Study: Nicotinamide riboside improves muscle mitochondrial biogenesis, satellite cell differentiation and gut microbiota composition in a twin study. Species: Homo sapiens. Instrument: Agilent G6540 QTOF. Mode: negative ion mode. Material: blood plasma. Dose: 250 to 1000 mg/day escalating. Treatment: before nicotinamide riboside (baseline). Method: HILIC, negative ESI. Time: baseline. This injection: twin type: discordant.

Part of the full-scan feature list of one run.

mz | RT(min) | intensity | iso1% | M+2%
622.994 | 5.39 | 8.0e2 | - | -
180.973 | 5.40 | 1.2e3 | - | -
544.981 | 5.40 | 1.0e3 | - | -
562.998 | 5.40 | 9.0e2 | - | -
709.005 | 5.40 | 8.4e2 | - | -
687.006 | 5.40 | 8.1e2 | - | -
400.993 | 5.41 | 1.1e3 | - | -
291.001 | 5.41 | 1.0e3 | - | -
439.000 | 5.41 | 9.0e2 | - | -
333.000 | 5.41 | 8.3e2 | - | -
446.995 | 5.41 | 8.3e2 | - | -
713.005 | 5.41 | 8.0e2 | - | -
230.988 | 5.42 | 1.0e3 | - | -
455.000 | 5.42 | 9.4e2 | - | -
354.992 | 5.42 | 9.1e2 | - | -
613.004 | 5.42 | 8.6e2 | - | -
967.000 | 5.42 | 8.5e2 | - | -
256.987 | 5.42 | 8.0e2 | - | -
368.997 | 5.43 | 9.7e2 | - | -
322.999 | 5.43 | 9.4e2 | - | -
452.999 | 5.43 | 8.9e2 | - | -
561.004 | 5.43 | 8.8e2 | - | -
697.003 | 5.43 | 8.5e2 | - | -
118.993 | 5.44 | 1.2e3 | - | -
401.076 | 5.44 | 1.1e3 | - | -
218.033 | 5.44 | 1.1e3 | - | -
371.000 | 5.44 | 9.9e2 | - | -
632.998 | 5.44 | 9.7e2 | - | -
262.994 | 5.44 | 9.5e2 | - | -
436.997 | 5.44 | 9.1e2 | - | -
392.996 | 5.44 | 8.9e2 | - | -
587.001 | 5.44 | 8.6e2 | - | -
120.038 | 5.44 | 8.1e2 | - | -
268.987 | 5.45 | 1.2e3 | - | -
408.992 | 5.45 | 1.1e3 | - | -
384.992 | 5.45 | 1.0e3 | - | -
90.028 | 5.45 | 1.0e3 | - | -
334.992 | 5.45 | 9.9e2 | - | -
406.998 | 5.45 | 9.6e2 | - | -
498.997 | 5.45 | 9.5e2 | - | -
582.995 | 5.45 | 9.3e2 | - | -
378.998 | 5.45 | 9.1e2 | - | -
526.998 | 5.45 | 8.4e2 | - | -
490.995 | 5.46 | 1.1e3 | - | -
402.996 | 5.46 | 8.8e2 | - | -
547.001 | 5.46 | 8.3e2 | - | -
356.995 | 5.47 | 1.2e3 | - | -
661.004 | 5.47 | 8.3e2 | - | -
284.997 | 5.47 | 8.1e2 | - | -
533.003 | 5.48 | 8.8e2 | - | -
450.992 | 5.48 | 8.2e2 | - | -
568.998 | 5.49 | 8.4e2 | - | -
424.989 | 5.50 | 9.9e2 | - | -
580.992 | 5.50 | 9.9e2 | - | -
815.011 | 5.50 | 9.6e2 | - | -
550.996 | 5.50 | 9.0e2 | - | -
348.993 | 5.50 | 8.3e2 | - | -
543.008 | 5.51 | 1.1e3 | - | -
338.993 | 5.51 | 1.1e3 | - | -
250.994 | 5.53 | 9.0e2 | - | -
228.991 | 5.54 | 9.2e2 | - | -
372.996 | 5.54 | 8.8e2 | - | -
456.997 | 5.55 | 8.3e2 | - | -
458.994 | 5.57 | 8.3e2 | - | -
526.996 | 5.58 | 8.8e2 | - | -
346.998 | 5.59 | 8.4e2 | - | -
432.995 | 5.60 | 1.1e3 | - | -
456.991 | 5.60 | 8.6e2 | - | -
439.002 | 5.61 | 9.4e2 | - | -
451.000 | 5.61 | 8.4e2 | - | -
300.989 | 5.62 | 1.0e3 | - | -
474.985 | 5.62 | 1.0e3 | - | -
518.997 | 5.63 | 8.0e2 | - | -
376.991 | 5.64 | 1.0e3 | - | -
472.997 | 5.65 | 1.1e3 | - | -
368.991 | 5.66 | 9.2e2 | - | -
281.001 | 5.66 | 8.0e2 | - | -
536.992 | 5.66 | 8.0e2 | - | -
344.984 | 5.67 | 9.6e2 | - | -
484.995 | 5.67 | 9.5e2 | - | -
469.000 | 5.68 | 8.2e2 | - | -
318.984 | 5.69 | 9.7e2 | - | -
825.002 | 5.69 | 8.6e2 | - | -
451.001 | 5.70 | 1.1e3 | - | -
679.005 | 5.70 | 7.9e2 | - | -
581.000 | 5.70 | 7.9e2 | - | -
418.992 | 5.71 | 1.1e3 | - | -
470.992 | 5.71 | 8.8e2 | - | -
613.002 | 5.71 | 8.4e2 | - | -
503.002 | 5.71 | 8.1e2 | - | -
382.998 | 5.73 | 1.0e3 | - | -
414.995 | 5.73 | 8.5e2 | - | -
476.988 | 5.73 | 8.4e2 | - | -
554.997 | 5.73 | 8.3e2 | - | -
386.994 | 5.73 | 8.1e2 | - | -
653.002 | 5.73 | 8.1e2 | - | -
376.988 | 5.76 | 1.1e3 | - | -
645.000 | 5.76 | 8.2e2 | - | -
456.993 | 5.76 | 8.2e2 | - | -
403.000 | 5.77 | 9.9e2 | - | -
490.999 | 5.77 | 8.3e2 | - | -
336.987 | 5.77 | 8.0e2 | - | -
218.989 | 5.78 | 1.2e3 | - | -
624.998 | 5.78 | 9.0e2 | - | -
400.997 | 5.78 | 8.6e2 | - | -
518.993 | 5.78 | 8.4e2 | - | -
598.999 | 5.78 | 8.2e2 | - | -
458.987 | 5.79 | 1.2e3 | - | -
408.995 | 5.79 | 1.1e3 | - | -
406.992 | 5.79 | 9.8e2 | - | -
300.994 | 5.79 | 9.5e2 | - | -
534.996 | 5.79 | 9.4e2 | - | -
558.993 | 5.79 | 9.1e2 | - | -
480.989 | 5.79 | 9.0e2 | - | -
420.994 | 5.79 | 8.6e2 | - | -
388.997 | 5.79 | 8.4e2 | - | -
708.997 | 5.79 | 8.3e2 | - | -
366.987 | 5.79 | 8.0e2 | - | -
180.989 | 5.80 | 1.1e3 | - | -
500.993 | 5.80 | 1.0e3 | - | -
368.991 | 5.80 | 9.7e2 | - | -
516.996 | 5.80 | 9.6e2 | - | -
226.993 | 5.80 | 9.4e2 | - | -
538.994 | 5.80 | 9.3e2 | - | -
555.007 | 5.80 | 9.1e2 | - | -
641.002 | 5.80 | 8.4e2 | - | -
338.998 | 5.80 | 8.3e2 | - | -
236.981 | 5.80 | 8.2e2 | - | -
312.988 | 5.80 | 8.2e2 | - | -
509.001 | 5.80 | 8.2e2 | - | -
614.997 | 5.80 | 8.1e2 | - | -
547.000 | 5.80 | 8.0e2 | - | -
436.998 | 5.81 | 1.1e3 | - | -
332.996 | 5.81 | 1.0e3 | - | -
452.995 | 5.81 | 1.0e3 | - | -
468.995 | 5.81 | 1.0e3 | - | -
441.000 | 5.81 | 9.8e2 | - | -
564.995 | 5.81 | 9.7e2 | - | -
230.988 | 5.81 | 9.2e2 | - | -
450.993 | 5.81 | 8.6e2 | - | -
513.000 | 5.81 | 8.5e2 | - | -
655.003 | 5.81 | 8.4e2 | - | -
426.989 | 5.81 | 8.3e2 | - | -
606.995 | 5.81 | 8.2e2 | - | -
613.005 | 5.81 | 8.2e2 | - | -
713.000 | 5.81 | 8.0e2 | - | -
506.999 | 5.81 | 8.0e2 | - | -
536.995 | 5.82 | 1.0e3 | - | -
482.998 | 5.82 | 9.9e2 | - | -
408.995 | 5.82 | 9.8e2 | - | -
418.996 | 5.82 | 9.3e2 | - | -
530.998 | 5.82 | 8.6e2 | - | -
704.999 | 5.83 | 8.0e2 | - | -
490.991 | 5.84 | 1.1e3 | - | -
350.991 | 5.84 | 1.0e3 | - | -
594.996 | 5.84 | 8.5e2 | - | -
338.992 | 5.84 | 8.4e2 | - | -
466.999 | 5.85 | 1.0e3 | - | -
314.992 | 5.85 | 9.3e2 | - | -
439.000 | 5.85 | 8.5e2 | - | -
475.002 | 5.85 | 8.0e2 | - | -
413.000 | 5.86 | 8.3e2 | - | -
584.998 | 5.86 | 8.3e2 | - | -
496.994 | 5.86 | 8.1e2 | - | -
646.999 | 5.87 | 9.3e2 | - | -
336.993 | 5.88 | 1.1e3 | - | -
259.001 | 5.88 | 8.7e2 | - | -
502.991 | 5.88 | 8.0e2 | - | -
597.007 | 5.89 | 9.7e2 | - | -
226.994 | 5.89 | 9.1e2 | - | -
298.994 | 5.89 | 9.0e2 | - | -
583.000 | 5.89 | 9.0e2 | - | -
587.002 | 5.89 | 8.0e2 | - | -
410.994 | 5.90 | 9.2e2 | - | -
522.991 | 5.90 | 8.5e2 | - | -
691.000 | 5.91 | 9.4e2 | - | -
572.998 | 5.91 | 9.0e2 | - | -
486.999 | 5.91 | 8.7e2 | - | -
438.999 | 5.92 | 9.0e2 | - | -
565.002 | 5.92 | 8.4e2 | - | -
567.004 | 5.93 | 9.1e2 | - | -
568.999 | 5.93 | 8.9e2 | - | -
254.026 | 5.93 | 8.7e2 | - | -
484.993 | 5.93 | 8.6e2 | - | -
306.997 | 5.94 | 1.1e3 | - | -
186.038 | 5.94 | 1.1e3 | - | -
548.999 | 5.94 | 8.7e2 | - | -
384.990 | 5.94 | 8.7e2 | - | -
631.000 | 5.94 | 8.1e2 | - | -
374.992 | 5.95 | 1.1e3 | - | -
316.988 | 5.95 | 9.0e2 | - | -
202.996 | 5.95 | 8.9e2 | - | -
456.997 | 5.95 | 8.4e2 | - | -
538.998 | 5.95 | 8.4e2 | - | -
372.993 | 5.95 | 8.1e2 | - | -
436.994 | 5.96 | 9.6e2 | - | -
418.991 | 5.96 | 9.3e2 | - | -
504.999 | 5.96 | 9.3e2 | - | -
543.002 | 5.96 | 9.0e2 | - | -
502.999 | 5.96 | 8.3e2 | - | -
